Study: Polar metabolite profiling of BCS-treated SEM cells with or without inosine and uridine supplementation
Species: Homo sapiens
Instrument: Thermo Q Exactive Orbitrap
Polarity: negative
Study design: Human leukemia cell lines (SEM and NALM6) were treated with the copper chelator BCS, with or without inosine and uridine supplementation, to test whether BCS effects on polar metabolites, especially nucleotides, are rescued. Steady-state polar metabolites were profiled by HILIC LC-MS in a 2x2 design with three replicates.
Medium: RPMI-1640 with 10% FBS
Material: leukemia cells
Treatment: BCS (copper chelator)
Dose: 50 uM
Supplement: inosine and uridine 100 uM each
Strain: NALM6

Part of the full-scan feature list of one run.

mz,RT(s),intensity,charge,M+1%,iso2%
793.941,271,5.1e7,-,-,-
139.991,271,2.8e7,-,-,-
199.011,271,1.9e7,-,-,-
87.997,271,9.1e6,-,-,-
98.743,271,6.4e6,-,-,-
398.967,271,5.6e6,-,-,-
198.003,271,3.5e6,-,-,-
154.997,271,3.5e6,-,-,-
189.980,271,2.2e6,-,-,-
396.960,272,2.5e8,-,-,-
261.996,272,6.2e6,-,-,-
155.977,272,2.0e6,-,-,-
307.989,273,7.0e7,-,-,-
228.013,273,1.5e7,-,-,-
230.982,273,8.9e6,-,-,-
177.980,273,4.9e6,-,-,-
228.997,273,3.7e6,-,-,-
205.983,273,2.1e6,-,-,-
153.998,274,2.8e8,1,7,6
792.939,274,1.5e8,-,-,-
394.938,274,2.2e7,-,-,-
87.884,274,9.6e6,-,-,-
795.939,274,5.1e6,-,-,-
88.106,274,2.6e6,-,-,-
88.108,274,1.9e6,-,-,-
258.089,275,5.7e6,-,-,-
306.971,275,3.1e6,-,-,-
152.986,275,2.7e6,-,-,-
215.988,275,2.2e6,-,-,-
200.984,275,2.0e6,-,-,-
216.979,276,1.0e7,-,-,-
394.930,276,7.2e6,-,-,-
171.016,276,5.3e6,-,-,-
262.988,276,4.1e6,-,-,-
305.978,276,2.1e6,-,-,-
110.992,278,5.2e7,-,-,-
87.885,278,2.8e7,-,-,-
217.987,278,1.1e7,-,-,-
394.756,278,5.6e6,-,-,-
202.014,278,1.8e6,-,-,-
